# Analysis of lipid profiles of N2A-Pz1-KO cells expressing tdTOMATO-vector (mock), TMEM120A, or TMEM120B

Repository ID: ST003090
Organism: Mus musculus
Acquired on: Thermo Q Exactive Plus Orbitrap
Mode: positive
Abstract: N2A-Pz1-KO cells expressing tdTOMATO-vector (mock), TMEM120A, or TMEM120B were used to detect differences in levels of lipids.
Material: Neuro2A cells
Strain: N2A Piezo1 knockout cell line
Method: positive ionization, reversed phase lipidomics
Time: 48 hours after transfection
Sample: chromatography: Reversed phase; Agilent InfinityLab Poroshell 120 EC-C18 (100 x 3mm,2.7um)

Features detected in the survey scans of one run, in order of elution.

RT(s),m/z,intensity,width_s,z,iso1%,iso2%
729,487.4830,2.4e5,5,-,-,-
729,874.5433,2.1e5,12,1,47,-
730,388.3779,5.1e5,13,-,-,-
730,314.3049,4.1e5,12,-,-,-
730,538.4828,2.5e5,10,-,-,-
730,818.5900,2.2e5,16,-,-,-
730,445.4360,1.9e5,8,-,-,-
730,342.2479,1.7e5,10,-,-,-
731,400.3780,1.2e6,11,1,26,-
731,317.2447,8.5e5,10,-,-,-
731,388.3587,5.5e5,18,1,25,-
731,638.5711,4.9e5,13,1,45,-
731,393.3333,3.5e5,12,-,-,-
731,405.2994,3.4e5,19,-,-,-
731,819.3380,3.3e5,40,1,38,-
731,396.3944,2.8e5,13,-,-,-
731,532.4721,2.1e5,13,-,-,-
731,753.5098,2.1e5,34,-,-,-
731,760.5466,1.7e5,13,-,-,-
731,788.5432,1.6e5,21,-,-,-
732,369.3834,1.2e6,11,1,27,-
732,776.5792,1.2e6,16,1,40,-
732,744.5142,1.1e6,10,1,47,-
732,504.4407,9.9e5,13,1,33,-
732,796.2619,8.4e5,14,1,33,-
732,697.6574,8.3e5,8,1,51,-
732,461.3984,7.0e5,15,-,-,-
732,422.3599,5.9e5,9,1,43,-
732,769.4982,5.9e5,13,1,42,-
732,321.3148,5.6e5,11,1,17,-
732,393.3140,5.6e5,8,1,22,-
732,295.2628,5.0e5,10,-,-,-
732,515.4066,3.9e5,13,1,30,-
732,738.5635,3.9e5,16,1,42,-
732,365.1354,3.8e5,16,-,-,-
732,928.5747,3.5e5,13,-,-,-
732,729.5058,3.5e5,15,-,-,-
732,382.3674,3.4e5,13,-,-,-
732,812.5420,3.3e5,14,1,48,-
732,509.3961,3.2e5,9,1,39,-
732,698.4724,2.4e5,15,-,-,-
732,798.5611,2.3e5,12,1,63,-
732,706.5371,2.3e5,19,-,-,-
732,371.3514,2.3e5,12,-,-,-
732,495.5688,2.2e5,13,-,-,-
732,355.3679,2.0e5,11,-,-,-
732,411.2452,1.9e5,16,-,-,-
732,649.6598,1.9e5,4,-,-,-
732,393.3698,1.9e5,11,-,-,-
732,1209.2353,1.7e5,10,-,-,-
732,780.5743,1.7e5,22,-,-,-
732,802.5951,1.7e5,34,-,-,-
732,459.3252,1.7e5,16,-,-,-
733,334.3077,6.9e5,8,1,21,-
733,747.5164,6.2e5,15,1,53,15
733,376.2971,3.9e5,9,-,-,-
733,387.3464,2.8e5,9,-,-,-
733,357.3836,1.9e5,10,-,-,-
733,854.5379,6.8e5,34,1,51,-
733,375.1562,6.0e5,15,1,26,-
733,876.2898,3.8e5,20,1,49,-
733,409.3284,3.3e5,14,-,-,-
733,352.3206,2.4e5,12,-,-,-
733,385.3308,1.9e5,13,-,-,-
733,876.5202,1.7e5,8,-,-,-
733,318.2480,1.6e5,9,-,-,-
733,304.2606,1.6e5,14,-,-,-
733,766.5492,1.6e5,13,-,-,-
734,329.2423,1.6e6,13,1,19,-
734,676.4904,1.2e6,14,1,39,-
734,752.5064,4.2e5,26,-,-,-
734,814.5420,2.4e5,14,-,-,-
734,712.5122,2.0e5,21,-,-,-
734,340.3565,1.9e5,12,-,-,-
734,407.3127,1.7e5,13,-,-,-
734,338.3548,1.6e5,13,-,-,-
734,363.2861,1.6e5,8,-,-,-
735,365.3021,5.6e5,15,1,26,-
735,826.5430,5.1e5,14,-,-,-
735,383.3151,4.9e5,11,-,-,-
735,840.5596,3.3e5,13,-,-,-
735,337.1044,3.2e5,15,-,-,-
735,266.1723,2.8e5,12,-,-,-
735,810.5120,2.8e5,26,1,55,-
735,778.5223,2.7e5,15,1,55,-
735,774.5635,2.1e5,17,1,60,-
735,802.6521,2.1e5,6,1,61,-
735,385.3458,2.1e5,13,-,-,-
735,230.0237,1.9e5,68,-,-,-
735,929.5778,1.7e5,18,-,-,-
735,661.5272,1.7e5,10,-,-,-
735,560.4518,1.6e5,10,-,-,-
736,748.5477,1.5e6,11,1,45,12
736,544.4568,4.7e5,16,-,-,-
736,404.3730,3.1e5,12,-,-,-
736,1295.2134,1.9e5,9,-,-,-
736,263.0811,1.8e5,34,-,-,-
737,420.4042,4.4e5,11,1,28,-
737,367.2604,4.1e5,10,-,-,-
737,770.5296,3.9e5,9,1,58,-
737,821.5317,3.3e5,16,1,64,-
737,526.4615,2.4e5,19,-,-,-
737,793.3233,2.0e5,21,-,-,-
737,417.3356,1.9e5,19,-,-,-
737,523.2993,1.8e5,14,-,-,-
738,838.5583,1.5e6,14,1,53,-
738,530.4412,1.1e6,17,1,36,-
738,843.5138,5.5e5,14,1,50,-
738,576.4830,3.6e5,13,1,39,-
738,896.2556,3.2e5,13,1,35,-
738,758.2849,2.9e5,15,1,30,-
738,368.3518,2.8e5,9,-,-,-
738,367.3566,2.7e5,12,-,-,-
738,827.5464,2.7e5,13,-,-,-
738,618.4723,2.5e5,12,-,-,-
738,939.5946,2.5e5,8,1,78,-
738,437.2870,2.4e5,13,-,-,-
738,368.2637,1.9e5,14,-,-,-
738,1223.2512,1.9e5,11,-,-,-
738,720.2332,1.8e5,10,-,-,-
738,384.3831,1.7e5,13,-,-,-
738,898.2712,1.6e5,24,-,-,-
738,874.2736,9.6e5,29,1,35,-
738,326.3413,6.5e5,14,1,25,-
738,904.5513,4.5e5,17,1,52,-
738,831.4982,2.3e5,18,-,-,-
739,430.3887,3.7e5,14,-,-,-
739,516.4255,3.5e5,17,-,-,-
739,474.3785,2.9e5,13,-,-,-
739,345.2784,2.4e5,10,-,-,-
739,494.4563,1.9e5,8,-,-,-
739,385.2732,1.9e5,13,-,-,-
739,650.0046,1.6e5,118,-,-,-
740,549.4873,8.2e5,15,1,40,-
740,743.4825,4.6e5,10,1,38,-
740,566.4538,3.4e5,13,1,38,-
740,721.5008,3.0e5,12,-,-,-
740,664.5867,2.2e5,17,1,50,-
740,413.4460,1.6e5,13,-,-,-
742,734.4959,1.5e6,15,1,41,-
742,738.5274,1.0e6,13,-,-,-
742,900.5588,5.5e5,18,1,52,-
742,756.4778,4.3e5,11,1,36,-
742,773.5327,2.6e5,15,1,56,-
742,879.4960,2.0e5,11,1,59,-
742,905.5140,1.6e5,29,1,66,-
742,477.3683,1.6e5,22,-,-,-
743,339.3253,7.7e5,12,1,23,-
743,791.3065,6.9e5,37,-,-,-
743,379.3177,4.8e5,11,1,24,-
743,795.5140,3.2e5,16,1,44,-
743,952.5748,3.2e5,24,-,-,-
743,376.3780,3.2e5,11,-,-,-
743,355.2577,1.8e5,11,-,-,-
743,859.6045,1.6e5,13,1,62,-
744,835.5318,9.4e5,22,-,-,-
744,881.5142,8.7e5,11,1,57,-
744,410.3175,4.4e5,10,-,-,-
744,642.4357,2.1e5,9,-,-,-
744,723.5166,1.7e5,14,-,-,-
744,857.5140,8.9e5,15,1,49,-
744,599.5028,8.5e5,12,1,44,-
744,703.9094,3.5e5,9,2,61,-
744,903.4960,2.3e5,6,1,53,-
744,435.3440,2.0e5,15,-,-,-
744,919.3313,1.7e5,32,-,-,-
744,381.3335,1.7e5,10,-,-,-
745,859.5331,7.5e5,12,1,56,-
745,802.5194,6.0e5,21,1,74,23
745,411.3258,3.4e5,12,-,-,-
745,359.3514,1.9e5,13,-,-,-
745,714.9002,1.7e5,5,2,86,-
746,575.5029,1.4e6,17,1,46,9
746,369.3358,2.8e5,27,-,-,-
746,373.3783,2.4e5,11,-,-,-
746,343.2601,1.8e5,16,-,-,-
746,755.5213,1.6e5,13,-,-,-
747,338.3049,1.1e6,18,1,23,-
747,847.6026,9.0e5,12,1,46,-
747,830.5758,5.2e5,11,1,54,-
747,1384.8305,4.2e5,11,1,70,38
747,428.3519,3.2e5,11,1,35,-
747,523.4717,3.1e5,14,1,47,-
747,1406.8116,2.3e5,10,1,83,-
748,478.3675,1.5e6,11,1,35,-
748,610.5761,1.2e6,13,1,47,-
748,808.5113,9.4e5,14,1,56,-
748,772.5174,4.4e5,13,-,-,-
748,931.5306,2.3e5,12,1,66,-
749,760.5115,1.4e6,17,1,52,-
749,926.5743,8.7e5,12,1,50,-
749,465.3763,8.5e5,23,-,-,-
749,702.5062,8.0e5,19,1,45,-
749,313.2732,8.0e5,11,1,20,-
749,641.5901,7.3e5,14,-,-,-
749,591.8806,4.4e5,11,2,44,-
749,762.5634,2.3e5,13,-,-,-
749,732.5253,2.0e5,13,-,-,-
749,830.4933,1.9e5,13,-,-,-
749,649.5182,1.9e5,12,-,-,-
